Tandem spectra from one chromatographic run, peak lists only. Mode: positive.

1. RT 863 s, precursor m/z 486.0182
M/Z: 325.1934 256.1221 232.1006 231.0961 230.1137 211.1447 205.0982 204.1037 203.1007 197.1267 189.0703 188.0713 187.0697 185.0923 183.1485 173.0938 169.0981 168.0685 159.0887 156.0803 142.1085 140.0720 132.1013 132.0789 129.1035 129.0681 116.0689 101.0698
RA: 20.2 9.6 12.7 63.7 14.2 17.3 23.1 10.3 100.0 11.5 12.7 42.6 11.8 24.0 21.4 9.9 18.3 13.2 24.0 9.6 12.7 11.5 19.5 13.7 10.1 9.6 12.5 13.0

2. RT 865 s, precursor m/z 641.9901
M/Z: 640.3268 639.3300 547.2968 503.2488 401.1509 380.1146 366.0791 350.1374 313.1332 292.0947 285.1740 280.1535 270.1024 263.1037 246.0993 229.1234 223.0941 204.1066 203.1019 202.2256 189.1421 188.0991 187.1459 157.1004 154.9547 147.0785 126.0515 106.0449
RA: 7.4 9.7 7.0 8.7 6.4 6.4 6.7 6.7 7.7 6.4 6.4 7.7 7.7 6.4 9.7 6.7 6.7 10.0 100.0 6.4 6.7 13.0 8.0 6.4 6.4 6.4 6.4 8.4

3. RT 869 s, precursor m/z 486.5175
M/Z: 396.2296 325.1871 293.1703 255.1892 231.0965 212.1434 211.1420 205.0974 204.1079 203.1022 201.0892 189.0745 188.0703 185.0940 183.1487 173.0904 170.0585 168.0680 159.0922 146.0584 144.0796 140.0708 132.1011 129.1012 116.0695 110.0701 102.0557 101.0719
RA: 6.8 6.7 7.0 6.5 23.5 6.2 6.5 44.6 12.4 45.8 7.3 6.5 100.0 7.4 8.9 7.3 6.4 7.9 39.7 11.7 6.7 6.2 8.3 6.2 32.7 6.1 11.4 7.7

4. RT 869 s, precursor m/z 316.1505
M/Z: 310.1008 309.1017 308.1006 305.0875 290.0910 289.0922 287.0783 264.0793 263.1393 263.0806 255.1127 253.0918 236.0707 235.0837 225.0980 218.0564 197.1269 180.0765 159.0782 156.0794 147.1141 136.0751 130.0661 129.1032 121.0837 120.0802 118.0878 110.0717
RA: 14.7 16.9 100.0 49.3 15.4 13.6 15.8 16.2 17.7 15.4 15.4 55.5 18.8 23.9 18.8 17.7 15.4 15.4 15.1 15.4 13.2 20.2 13.6 26.8 22.8 84.6 23.2 30.5

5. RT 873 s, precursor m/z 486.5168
M/Z: 472.7547 417.7000 400.8880 341.0546 315.1664 311.6819 311.1451 307.6654 294.1233 243.1303 229.1282 215.1449 206.0969 205.0968 203.1018 189.0743 188.0706 187.1042 183.1502 159.0917 157.1327 147.0712 146.0598 132.0813 129.1013 116.0700 112.0485 110.0715
RA: 8.8 7.4 8.2 7.2 9.6 7.2 7.2 7.4 6.9 16.5 11.2 6.9 9.6 50.2 10.1 8.8 100.0 10.4 17.3 27.1 9.6 7.4 14.6 11.7 9.3 14.1 7.2 9.6

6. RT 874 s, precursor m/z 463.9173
M/Z: 454.2357 424.1424 396.1537 356.1448 354.6734 354.1716 352.1999 341.2612 331.1673 328.2000 325.1690 312.6760 273.1312 267.1085 257.1438 254.1524 249.0968 244.0918 233.1073 221.1052 216.1402 216.0968 215.1378 199.0714 185.0593 157.0609 110.0715 102.0550
RA: 17.1 12.7 24.5 8.9 17.1 31.4 21.1 8.0 8.0 11.8 8.0 11.6 8.2 17.8 11.5 9.6 9.3 18.9 8.4 8.9 18.4 44.4 100.0 10.4 8.0 7.6 68.8 10.4

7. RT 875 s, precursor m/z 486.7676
M/Z: 457.2994 383.1828 363.8192 359.1622 343.1506 341.7452 231.0953 225.0919 211.1440 206.0959 205.0962 188.0704 187.1096 186.1219 186.0855 183.1126 182.0846 173.0870 170.0596 159.0912 147.1146 140.0681 129.0996 120.0845 117.0739 116.0715 102.0548 101.0742
RA: 12.6 10.9 9.2 10.2 9.5 9.2 12.9 9.9 12.2 14.3 60.5 100.0 16.3 13.3 9.5 12.9 12.6 16.7 10.9 53.8 9.5 11.9 33.0 13.3 13.6 23.1 20.1 11.6

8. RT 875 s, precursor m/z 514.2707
M/Z: 366.1518 326.1811 310.1491 309.1409 287.1135 286.1160 278.1437 269.0901 268.1010 267.1332 254.1801 253.0953 252.0616 230.1600 229.1545 227.0749 221.0970 196.0590 186.1204 183.1448 174.0477 172.0742 171.0834 136.0736 129.1020 121.0442 120.0800 112.0875
RA: 8.9 13.0 9.4 19.4 12.5 29.9 8.0 18.8 11.9 11.6 7.5 8.3 7.5 17.5 100.0 15.8 7.5 8.6 11.1 14.1 8.6 20.5 10.0 13.0 16.6 8.0 8.0 7.2

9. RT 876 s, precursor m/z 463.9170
M/Z: 454.2397 424.1422 396.1517 354.6733 354.1700 331.1614 320.1843 307.6761 279.1329 270.1915 267.1098 257.1553 249.0996 240.1133 229.1243 226.0879 216.1398 216.0955 215.1396 201.1178 199.0720 185.0525 159.0895 136.0741 129.1020 110.0710 102.0510 98.0261
RA: 16.8 13.4 9.5 11.2 22.6 13.4 11.7 11.4 10.7 10.0 16.8 16.1 10.7 10.5 12.9 9.5 26.5 22.1 100.0 10.0 11.9 10.7 10.0 9.5 26.3 51.8 17.5 12.6

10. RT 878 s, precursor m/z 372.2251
M/Z: 358.2443 357.2529 322.1152 243.1436 240.1362 229.1528 216.1418 216.0475 215.1410 201.1209 195.0928 195.0738 186.1247 185.1185 183.1157 174.1319 173.1282 169.0178 147.0737 147.0400 141.0629 136.0722 129.1031 129.0490 128.1097 121.0814 120.0801 110.0717
RA: 10.4 14.3 10.8 10.0 20.5 54.4 11.2 9.6 12.7 16.2 15.8 13.1 29.0 10.4 13.5 17.4 100.0 9.6 16.6 9.6 9.6 12.7 91.5 9.6 12.4 9.6 23.9 31.7

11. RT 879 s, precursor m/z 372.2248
M/Z: 370.3557 357.2430 353.2200 315.1706 285.1492 273.1636 266.1081 258.1492 244.0927 240.1360 229.1540 227.0610 223.1585 223.1160 212.1445 201.1231 186.1256 174.1296 173.1625 173.1276 159.1152 156.0791 150.0567 133.0867 129.1025 128.1044 96.0883 95.0640
RA: 9.5 10.6 15.8 14.8 9.2 8.5 9.5 10.9 10.6 31.0 49.7 8.5 10.9 8.5 9.2 25.3 10.2 16.2 8.5 58.1 12.3 13.7 9.5 8.8 100.0 9.5 8.8 9.9

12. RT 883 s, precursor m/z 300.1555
M/Z: 298.1708 229.1629 226.1286 214.1285 209.1081 206.0889 198.1062 197.1026 182.0811 169.1082 166.0610 165.0551 155.0817 152.0813 140.0821 138.0677 137.0788 136.0758 129.1050 127.0853 123.0440 121.0814 120.0802 119.0514 115.0857 110.0725 101.9376 91.0502
RA: 10.5 8.1 10.8 45.8 15.4 7.5 12.0 100.0 16.6 11.1 8.4 25.9 22.0 13.9 9.9 17.8 10.2 91.3 9.9 14.2 12.6 17.8 66.8 24.7 17.2 8.1 7.5 7.2

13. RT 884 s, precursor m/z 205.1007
M/Z: 171.0636 170.0603 169.0772 160.0973 160.0722 159.0951 155.1874 155.0463 146.0573 145.0865 144.0828 143.9679 143.0729 142.0649 133.9712 132.0807 130.0620 120.0793 119.9269 119.0679 118.0651 117.0593 116.0554 115.0541 103.0526 98.9607 91.0550
RA: 5.0 14.2 6.2 6.8 7.1 5.9 6.8 6.2 31.3 7.7 17.3 6.2 36.8 31.6 6.5 20.4 12.1 5.9 6.2 4.6 100.0 20.7 7.4 42.4 7.1 5.9 13.6

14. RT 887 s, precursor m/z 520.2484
M/Z: 520.2438 410.2110 409.2022 295.1868 294.1801 276.1749 260.1611 243.1329 229.1552 227.0680 222.0840 212.0971 197.1274 196.9089 189.0983 183.1539 182.0836 173.1000 157.0968 147.1129 132.0991 130.0841 129.1028 129.0720 121.0812 120.0818 103.0555 101.0719
RA: 41.0 10.3 12.1 28.2 100.0 15.0 11.7 27.8 23.4 19.8 9.9 11.7 13.5 9.9 11.7 14.6 12.8 10.6 13.2 62.6 13.2 46.1 64.5 11.0 22.0 72.2 14.3 33.0

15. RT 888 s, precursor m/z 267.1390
M/Z: 253.0655 235.1211 228.1137 213.0015 177.0433 176.1028 175.1043 151.0740 150.0786 144.0323 142.0824 138.0822 136.0777 131.0509 130.0922 129.1039 128.0481 127.0870 125.0356 121.0825 120.0812 118.0639 115.0877 110.0727 103.0540 102.0560 94.0645 91.0529
RA: 8.2 7.8 9.6 8.9 11.4 9.6 8.5 9.3 9.6 7.5 8.2 8.2 22.4 8.2 7.8 13.9 7.5 7.1 11.0 13.5 100.0 7.8 7.8 10.0 11.4 9.6 7.5 14.9

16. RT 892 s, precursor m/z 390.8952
M/Z: 365.1933 355.1569 322.1845 294.1866 293.1660 292.1605 285.1393 274.1546 253.1309 248.1432 247.1398 246.1336 240.1456 209.1061 197.1311 183.1505 181.1423 173.1245 136.0741 132.0986 130.1062 130.0492 129.1023 124.0890 120.0661 110.0727 103.0520 102.0546
RA: 12.1 12.5 16.0 16.0 18.5 17.1 12.1 14.9 12.8 13.9 16.7 26.3 13.2 23.8 24.6 18.5 12.5 12.8 40.9 14.2 19.2 11.7 100.0 33.4 92.9 14.9 12.5 35.2

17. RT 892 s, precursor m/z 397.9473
M/Z: 394.1850 381.2200 339.1711 283.8225 277.1148 270.1096 268.1117 267.1070 239.1122 215.1424 205.0969 187.1051 186.1240 166.0832 156.0830 145.0583 136.0759 132.0965 130.0636 129.1026 121.0828 120.0805 115.0849 114.0567 113.0716 110.0720 103.0523 102.0540
RA: 9.5 8.0 9.1 8.2 10.6 8.4 12.5 22.1 11.5 13.0 7.6 16.5 12.1 9.7 10.0 10.2 14.7 8.0 10.2 36.2 12.1 100.0 16.0 11.7 14.3 44.4 10.6 14.3

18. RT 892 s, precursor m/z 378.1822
M/Z: 340.1460 322.1341 277.1181 276.1487 259.1425 249.0961 245.0790 244.1337 243.1337 229.1169 226.1186 217.0814 209.1057 202.1264 201.1237 199.0707 193.1083 185.0568 181.0610 175.0882 156.1044 148.0604 141.1020 132.0999 129.1024 120.0807 110.0712 104.0530
RA: 28.5 10.6 11.7 14.1 10.6 13.7 35.0 11.3 14.6 17.3 11.7 48.0 12.7 21.8 100.0 13.9 15.1 11.0 40.3 20.1 13.4 12.0 19.4 20.4 61.1 11.5 66.0 29.0

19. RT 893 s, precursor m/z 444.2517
M/Z: 408.2701 308.1679 283.1742 277.1320 258.1430 252.1398 250.1548 245.0765 243.1359 240.1365 230.1565 229.1534 226.1213 201.1214 185.0884 173.1257 171.0798 170.0583 159.0871 153.0648 143.0824 130.0847 129.1013 129.0659 120.0801 118.0639 116.0711 110.0708
RA: 11.5 10.9 11.2 12.7 13.0 10.9 12.4 15.1 11.8 10.9 13.6 100.0 17.7 11.2 12.4 16.0 21.0 11.2 26.9 12.7 15.1 13.6 21.3 20.4 30.5 11.5 11.8 33.4

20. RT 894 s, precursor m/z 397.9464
M/Z: 369.2393 321.1613 298.1322 286.1485 267.1098 232.1260 225.1005 216.1468 215.1411 209.0896 209.0516 203.0617 201.1223 174.0562 155.0925 146.0700 145.0570 141.1014 136.0755 132.1003 132.0763 129.1035 121.0850 120.0805 118.0877 113.0703 110.0721 102.0571
RA: 10.0 10.5 11.0 14.9 18.5 13.6 9.2 10.0 18.5 10.8 9.0 9.0 10.8 10.5 12.3 8.7 9.2 9.5 15.1 9.0 11.5 48.5 14.9 100.0 11.5 34.9 39.0 14.1

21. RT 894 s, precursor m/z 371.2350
M/Z: 305.0591 285.9500 268.9731 266.1186 258.1400 241.1361 240.1329 235.1181 223.1297 215.1419 201.1225 197.1295 185.1711 169.1332 159.0952 156.0952 153.0746 141.0676 139.0877 137.0748 130.1060 130.0679 129.1016 122.0327 120.0789 115.0847 112.0885 101.0663
RA: 8.0 8.3 8.0 8.3 24.3 8.6 10.8 8.9 8.3 8.3 11.1 9.5 8.6 9.5 8.0 8.0 8.0 9.5 8.0 14.5 11.4 13.8 100.0 7.7 23.4 8.0 8.3 8.9

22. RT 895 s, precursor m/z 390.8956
M/Z: 340.1824 330.8191 317.1889 294.1903 292.1649 275.1393 247.1429 244.1290 235.1180 234.1216 213.0876 209.1045 201.1204 188.0699 185.1620 185.0900 166.0574 157.1353 156.0729 145.0611 136.0748 130.1041 129.1024 129.0679 124.0868 120.0666 116.0720 102.0576
RA: 9.2 5.9 11.2 6.1 23.0 12.2 14.5 5.5 7.5 7.3 6.3 7.1 8.4 10.0 6.3 6.3 8.1 9.4 7.7 6.5 41.7 9.2 100.0 9.0 24.8 41.5 7.9 14.0

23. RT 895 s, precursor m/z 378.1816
M/Z: 341.1414 340.1454 276.1565 269.1075 245.0769 243.1355 240.1344 231.0551 219.0842 217.0807 216.1386 209.1050 202.1287 201.1230 192.0755 185.0563 181.1091 181.0619 159.0733 156.0995 148.0612 141.1014 136.0775 132.1013 130.0514 129.1015 110.0725 104.0544
RA: 11.6 33.9 18.3 19.1 17.3 16.1 22.5 11.4 14.6 80.2 14.4 18.6 23.5 100.0 11.4 26.7 11.9 18.3 15.8 13.4 15.3 11.4 11.6 23.5 15.1 55.2 56.7 26.7

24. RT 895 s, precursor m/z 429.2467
M/Z: 390.1984 389.1834 388.1827 326.1820 298.1194 269.1257 242.1899 235.1124 230.1235 229.1504 229.1192 203.1313 202.1267 201.1234 198.1217 185.1311 172.1071 166.0874 159.0793 157.1353 156.1002 141.1012 136.0743 129.1025 120.0800 120.0636 110.0699 102.0547
RA: 6.2 9.9 65.3 8.8 6.0 9.1 5.8 5.4 6.2 6.5 28.4 7.1 19.2 100.0 8.8 7.1 5.4 9.9 7.1 5.6 6.7 6.2 5.8 16.4 18.5 6.2 6.7 8.0

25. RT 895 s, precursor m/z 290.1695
M/Z: 285.2009 284.2146 272.1846 270.1908 259.1573 253.1669 244.1692 242.1984 242.1617 225.1690 211.1455 197.1030 183.1510 175.1130 174.1332 169.1160 165.0547 157.1083 147.0432 137.0766 136.0753 129.1057 123.0469 120.0806 119.0497 115.0862 112.0869 110.0724
RA: 11.2 11.6 13.5 11.6 14.2 16.1 10.9 23.6 38.9 24.3 12.7 13.1 13.9 10.9 13.1 10.1 18.3 14.6 12.4 21.0 100.0 10.5 22.9 77.5 28.5 14.2 13.5 22.5

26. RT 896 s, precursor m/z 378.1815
M/Z: 340.1449 269.1642 269.1082 260.1950 245.0799 240.1353 231.0630 221.1074 217.0822 216.1344 209.1029 201.1219 185.0536 181.0605 175.0873 173.1327 171.0790 159.0780 148.0589 147.1154 141.1021 136.0771 130.0515 129.1026 120.0806 110.0717 104.0518 102.0567
RA: 32.4 14.9 38.2 21.8 16.0 23.3 19.8 18.7 80.5 23.7 23.7 68.3 30.2 32.8 24.8 21.0 15.3 23.3 23.3 25.2 14.9 15.6 20.6 100.0 35.5 26.7 29.0 16.0

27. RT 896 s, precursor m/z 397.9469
M/Z: 389.2194 380.1945 321.1641 286.1530 268.1116 267.1109 263.1362 243.1158 240.1340 239.1138 231.1091 229.1553 215.1363 209.0921 187.1432 173.0897 173.0536 166.0874 145.0592 132.1017 129.1031 127.0519 121.0847 120.0809 115.0491 113.0709 110.0719 103.0525
RA: 8.0 8.6 10.2 12.5 9.2 16.8 12.7 7.8 10.7 9.2 19.9 10.2 13.9 8.4 8.2 11.5 11.9 11.7 8.8 14.6 16.4 7.8 8.6 100.0 8.4 13.3 36.5 8.2

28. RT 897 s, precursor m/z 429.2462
M/Z: 407.2076 389.1906 388.1810 370.1742 324.1702 306.6725 271.1496 269.1655 269.1192 231.1140 229.1543 229.1173 212.1022 203.1272 202.1272 201.1230 185.0975 184.1024 173.0887 157.1328 156.1016 155.0824 147.1130 141.1028 136.0765 129.1027 127.0871 120.0778
RA: 10.4 18.4 41.1 11.2 7.7 7.7 7.9 9.9 10.1 7.9 17.3 9.6 11.0 8.8 23.6 100.0 16.4 11.8 8.5 7.4 10.1 12.6 14.0 8.8 15.1 29.6 9.0 21.9

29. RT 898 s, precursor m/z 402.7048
M/Z: 357.2123 350.1480 308.1699 286.1442 284.1436 267.1078 249.0962 231.1131 229.1557 229.1194 215.1423 201.1244 200.1486 167.0878 166.0854 159.0761 155.0859 143.1160 136.0740 132.1026 130.0865 129.1035 120.0803 118.0846 115.0859 111.0741 110.0700 101.0735
RA: 9.8 10.7 23.6 9.0 7.9 22.1 8.8 8.1 18.1 11.4 12.1 8.8 8.8 8.8 52.9 8.3 8.3 15.0 13.1 13.1 8.1 13.3 100.0 8.6 9.8 10.7 29.3 10.9

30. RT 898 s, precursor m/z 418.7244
M/Z: 417.1917 322.1822 296.1350 286.1753 268.1584 256.0905 243.1390 230.1653 230.1089 215.1392 215.1038 189.1448 188.1464 188.0663 187.1449 185.1305 173.1313 171.1160 170.1128 169.1311 159.0938 143.1335 143.1183 142.1218 136.0751 120.0825 117.0650 101.0707
RA: 6.3 4.9 6.0 7.0 4.7 6.8 5.0 7.4 4.4 11.5 4.4 5.3 6.5 7.6 100.0 8.9 5.7 9.9 6.0 9.5 5.8 7.1 6.0 6.0 12.1 11.2 6.5 5.8

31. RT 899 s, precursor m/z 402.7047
M/Z: 380.2000 350.1460 314.1435 311.1550 308.1729 302.1463 267.1077 266.1518 255.1447 249.0974 247.1276 240.1359 227.1156 226.1169 215.1345 187.0730 166.0857 158.0895 149.0607 143.1169 141.1013 132.1006 129.1011 120.0799 115.0858 113.0713 110.0706 103.0557
RA: 10.2 14.0 9.5 10.2 36.0 25.5 23.3 9.3 12.7 15.2 9.7 9.3 10.7 13.2 21.5 11.7 84.8 9.3 9.7 20.8 10.7 11.5 15.0 100.0 13.0 10.7 30.5 11.2

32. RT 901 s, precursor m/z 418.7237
M/Z: 393.1594 357.1809 301.1240 286.1442 278.1162 271.1163 243.1328 243.0875 229.1193 215.1382 212.0682 197.1293 189.1189 188.1483 187.1444 187.1069 186.0901 183.1113 173.0923 172.0684 159.0952 143.1194 136.0755 129.1040 120.0812 110.0711 101.0862 101.0718
RA: 6.5 6.9 8.4 7.1 6.9 6.7 6.9 7.1 7.1 9.4 7.9 7.5 7.1 10.7 100.0 6.7 13.4 8.6 7.9 9.0 7.1 8.2 15.1 5.9 8.4 9.2 6.1 11.5

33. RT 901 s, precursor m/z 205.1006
M/Z: 170.0572 159.0877 147.0653 146.0940 146.0581 145.0853 144.0794 144.0490 143.0742 142.0650 134.9741 133.0523 132.0826 131.0709 130.0658 120.0675 120.0205 119.0673 118.0660 117.0583 116.0605 115.0537 112.1495 103.0555 97.9703 92.0565 91.0567 84.9341
RA: 18.7 10.8 7.2 7.6 32.4 7.6 27.7 7.2 54.3 34.9 7.9 7.6 30.6 7.2 34.2 7.2 7.2 13.7 100.0 29.9 21.6 60.8 7.9 13.7 7.2 8.3 12.2 8.6

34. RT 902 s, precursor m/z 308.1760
M/Z: 299.7065 287.2182 272.1332 268.1823 250.1680 248.1515 243.1629 209.0935 205.1482 201.1221 195.1064 194.0956 182.0796 166.0887 165.0528 163.0837 156.1030 152.1454 147.0411 141.1020 139.1226 137.0768 136.0758 129.1025 123.0422 119.0506 95.0511 91.0530
RA: 9.5 10.9 10.9 16.4 8.4 8.9 11.3 8.4 8.9 38.6 9.3 9.3 12.9 13.7 30.8 8.6 11.5 8.4 12.6 19.3 9.1 13.5 100.0 18.8 16.8 14.2 9.5 8.4

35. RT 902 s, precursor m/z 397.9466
M/Z: 395.2055 379.1797 286.1526 277.1284 268.1121 267.1071 263.1407 252.0941 242.1251 240.1464 239.1125 233.1045 227.0970 225.0967 185.1251 178.1004 176.0765 166.0851 157.1334 138.0668 129.1018 121.0836 120.0805 118.0845 115.0873 113.0703 110.0704 102.0558
RA: 11.7 11.2 12.3 10.4 11.2 21.3 11.5 10.4 10.1 11.2 22.4 10.7 10.1 10.7 13.3 10.1 10.1 14.7 35.5 11.7 24.0 13.6 100.0 13.6 16.5 23.7 50.1 9.6

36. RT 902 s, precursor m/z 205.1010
M/Z: 171.0661 170.0611 169.9910 164.1120 160.0974 147.0670 146.0599 145.0878 144.0802 143.0733 142.0650 133.0893 132.0788 131.0719 130.0653 129.1032 128.0666 128.0492 127.0567 119.0658 118.0650 118.0316 117.0587 116.0571 115.0546 106.0695 103.0547 91.0578
RA: 5.9 16.5 5.6 5.9 9.8 11.5 64.7 6.4 33.3 73.4 34.7 7.6 17.7 6.2 28.9 7.3 5.9 7.6 5.9 17.7 100.0 7.3 26.0 6.7 51.0 6.7 11.2 6.4

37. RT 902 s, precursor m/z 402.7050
M/Z: 400.2375 379.2073 368.1573 350.1436 311.1480 308.1719 290.1538 267.1454 267.1035 252.1012 249.0997 201.1233 200.1445 197.1282 189.1449 187.1502 167.0847 166.0854 165.0761 158.0962 157.1577 136.0746 129.1030 120.0811 120.0293 114.0547 110.0715 104.0534
RA: 10.1 14.8 6.3 10.5 9.8 10.3 8.0 11.0 8.9 10.3 9.4 9.6 9.1 12.4 6.3 7.0 8.0 80.1 6.3 6.1 7.0 12.4 9.8 100.0 6.3 6.1 36.5 7.5

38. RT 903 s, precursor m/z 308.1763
M/Z: 285.2011 270.1874 253.1662 249.1573 248.1546 230.0753 226.1583 219.1503 202.1229 201.1235 197.1321 182.0819 165.0572 159.0877 157.1070 156.1029 137.0779 136.0762 132.1026 130.0641 129.1025 123.0435 120.0802 119.0481 112.0859 107.0472 96.0815 91.0546
RA: 9.2 7.7 10.8 6.8 7.0 11.0 7.0 6.8 9.4 24.0 7.0 14.4 7.4 8.3 10.3 11.9 6.8 100.0 10.6 8.1 16.2 17.1 7.0 29.4 11.5 10.4 7.0 9.4

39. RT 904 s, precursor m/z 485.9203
M/Z: 437.2687 436.2632 431.7422 278.8340 277.1180 231.1121 229.1516 215.1361 205.0987 188.0709 187.1422 187.1066 187.0720 183.1446 173.0897 170.0628 167.0892 166.0865 159.0872 136.0768 132.0783 130.0517 129.1011 121.0836 120.0807 116.0714 110.0692 102.0539
RA: 12.9 16.0 16.0 11.8 39.1 9.6 14.6 13.6 13.4 20.9 14.1 8.9 22.8 8.7 9.4 14.4 19.3 100.0 13.6 10.4 10.8 12.5 15.1 11.5 73.2 11.3 10.8 20.9

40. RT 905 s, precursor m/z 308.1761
M/Z: 285.2018 264.1398 253.1657 250.1925 249.1809 235.1225 229.1175 226.1187 202.1262 201.1245 197.1274 187.1063 185.1079 183.1128 182.0827 165.0541 159.0787 147.0448 141.1015 136.0752 135.8207 130.1081 129.1036 123.0441 120.0818 119.0474 112.0863 95.0582
RA: 10.0 9.7 14.5 12.4 9.7 13.1 12.4 16.2 13.5 32.1 11.0 22.4 12.8 12.8 21.0 28.3 13.5 15.9 11.0 100.0 10.3 11.4 13.8 25.5 16.6 37.2 12.8 9.3

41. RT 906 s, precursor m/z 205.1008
M/Z: 170.0609 159.0924 148.1170 146.0609 145.0813 144.0785 144.0465 143.0723 142.0651 135.9713 132.0814 130.0668 119.0676 118.0652 117.0582 115.0542 91.0546
RA: 9.8 6.2 4.4 42.4 6.0 17.8 5.9 54.9 16.4 6.0 20.4 16.7 18.1 100.0 26.7 25.0 14.0

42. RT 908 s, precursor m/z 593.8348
M/Z: 535.7847 535.2943 484.3308 483.3249 470.2382 457.2567 431.7119 429.1711 412.1573 406.7314 375.1801 370.2370 280.1348 270.1802 258.1083 249.1580 248.1321 247.1295 244.0908 243.1108 242.1850 230.1181 229.1180 212.1073 183.1110 171.1135 129.1033 118.0871
RA: 12.1 16.2 12.8 23.0 12.8 14.7 12.5 20.8 12.1 14.7 12.5 21.9 11.7 14.7 19.6 20.8 13.6 73.6 18.9 21.5 20.4 15.8 100.0 12.8 18.5 26.4 24.9 21.9

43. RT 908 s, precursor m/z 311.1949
M/Z: 306.1552 304.1793 288.1506 287.1521 245.1318 236.1216 235.1193 209.1017 208.1271 207.1241 203.1380 197.1265 190.0965 187.1095 182.1147 181.1061 166.0599 164.0787 162.1042 158.1385 157.1335 141.1029 139.0839 138.0665 126.0782 121.9789 120.0810 110.0716
RA: 12.6 14.9 10.5 11.4 7.0 10.3 100.0 33.1 7.7 42.9 9.3 9.1 8.4 11.2 7.5 11.0 45.9 8.2 15.1 7.9 70.2 7.2 9.6 13.5 7.5 6.8 8.6 77.4

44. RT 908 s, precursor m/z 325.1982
M/Z: 309.1984 299.2137 292.1999 285.2812 278.1669 270.1899 268.2104 253.1653 242.1928 225.1704 215.1372 210.1587 201.1215 195.0816 167.0882 167.0641 166.0858 157.1085 147.0839 131.0814 129.1027 121.0866 120.0804 114.0568 113.9590 113.0698 110.0738 103.0520
RA: 16.4 22.4 8.7 12.7 9.4 15.1 9.7 9.7 12.0 34.1 19.7 11.0 12.0 8.4 12.7 9.4 46.8 16.7 8.0 12.4 18.4 22.1 100.0 25.4 8.4 18.1 10.0 11.4

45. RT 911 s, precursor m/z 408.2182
M/Z: 405.1876 367.1964 274.1167 272.1346 255.1075 245.1313 215.1417 205.0962 189.0726 188.0705 187.0653 186.1199 173.1281 166.0838 165.0547 159.0917 146.0585 144.0777 143.1176 136.0748 132.1007 131.0631 130.0648 129.1019 120.0819 115.0859 110.0718 101.0696
RA: 8.7 14.9 14.4 9.5 8.0 8.2 8.4 19.5 15.6 100.0 8.4 13.5 13.5 10.4 11.1 18.0 15.3 13.6 8.4 11.5 8.7 7.8 13.6 13.8 26.0 8.0 13.6 11.3

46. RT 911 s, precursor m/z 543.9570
M/Z: 439.5382 406.2079 373.1477 338.1436 321.6622 288.1159 261.1531 233.1461 230.0758 218.1419 215.1412 211.1456 206.1035 205.0961 195.1248 189.0753 188.0692 183.1490 171.1149 165.0531 147.1147 144.0794 143.1162 129.1015 120.0799 120.0641 118.0675 101.0263
RA: 7.2 7.8 8.3 8.0 7.2 12.2 7.8 13.3 15.2 7.5 11.4 8.6 17.5 77.8 6.9 23.0 100.0 19.9 18.6 11.1 7.2 7.8 8.3 11.1 10.5 6.9 9.7 6.9

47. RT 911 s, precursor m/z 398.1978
M/Z: 371.2467 371.1942 363.1597 295.1506 283.8058 275.1262 267.1063 266.1179 251.1052 249.1506 233.0983 231.1120 226.1199 226.0914 225.0972 187.1432 186.0894 185.0954 173.1251 166.0851 136.0760 132.0976 129.1030 121.0845 120.0812 113.0738 110.0713 102.0528
RA: 4.8 5.7 5.7 9.0 5.5 10.2 11.8 5.7 10.0 5.7 6.4 15.1 6.1 5.2 5.9 11.1 5.9 11.1 7.1 9.5 10.9 7.1 12.6 12.8 100.0 10.0 16.4 5.9

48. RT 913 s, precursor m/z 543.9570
M/Z: 522.6096 486.3556 437.9265 423.1953 416.2387 378.2523 355.1607 329.1793 284.1576 255.1080 249.1607 233.1665 230.1109 229.1521 211.1400 206.0973 205.0966 203.1018 199.1780 188.0710 187.0859 183.1474 159.0907 143.0782 133.1082 132.1017 129.1015 120.0825
RA: 8.0 7.7 7.7 8.0 9.1 7.7 9.3 11.0 7.4 7.4 13.5 10.2 8.5 14.3 9.1 12.6 48.3 11.3 9.9 100.0 8.0 16.2 27.8 7.7 7.4 20.3 30.5 11.5

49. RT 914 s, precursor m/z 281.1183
M/Z: 260.8254 237.9986 208.1059 200.0690 198.1244 188.1181 183.1664 182.0642 175.0885 172.0800 166.0828 157.0672 156.0555 147.0920 134.0195 132.0497 131.0488 130.0639 129.0720 122.0854 121.0846 121.0661 120.0809 112.0842 107.0490 103.0555 102.0520
RA: 4.7 4.7 4.1 11.8 4.7 4.3 4.7 9.3 12.3 13.2 7.6 9.0 4.3 4.8 4.8 4.8 10.4 10.4 4.5 4.1 14.9 4.1 100.0 4.1 14.4 11.6 6.3

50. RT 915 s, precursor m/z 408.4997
M/Z: 304.1615 292.0804 272.1248 264.0804 260.1968 252.1081 249.1539 240.1422 234.1266 233.1631 226.1170 223.1098 215.1390 205.0976 189.0760 188.0686 166.0881 147.1123 146.0614 143.1187 136.0757 132.0789 130.0866 129.1019 120.0800 118.0639 110.0737 101.0714
RA: 12.4 11.6 12.9 34.0 18.6 12.1 9.7 14.6 11.9 11.9 14.8 10.2 10.0 24.5 16.4 39.4 12.1 17.2 10.8 13.2 17.8 13.2 38.8 100.0 60.1 9.7 10.2 11.9

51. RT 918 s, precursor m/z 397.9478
M/Z: 372.2342 363.1824 281.2059 267.1089 263.1428 239.1101 231.1142 229.1126 225.1153 215.1366 201.1188 197.1277 169.1341 166.0857 159.0770 147.1129 145.0598 136.0723 132.1002 129.1016 127.0863 127.0467 121.0851 120.0806 113.0744 111.0728 110.0709 102.0565
RA: 13.5 11.3 11.7 25.9 12.8 12.0 30.3 10.9 14.6 11.7 14.2 15.3 14.6 24.1 16.4 16.8 12.0 19.0 16.1 31.0 15.7 11.7 25.9 100.0 12.0 12.0 49.6 21.2

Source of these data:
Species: Homo sapiens
Instrument: maXis
This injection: clinical group: cystic fibrosis; material: sputum; method: maXis instrument, HPLC
Project: CF sputum HPLC CF v non-CF maxis
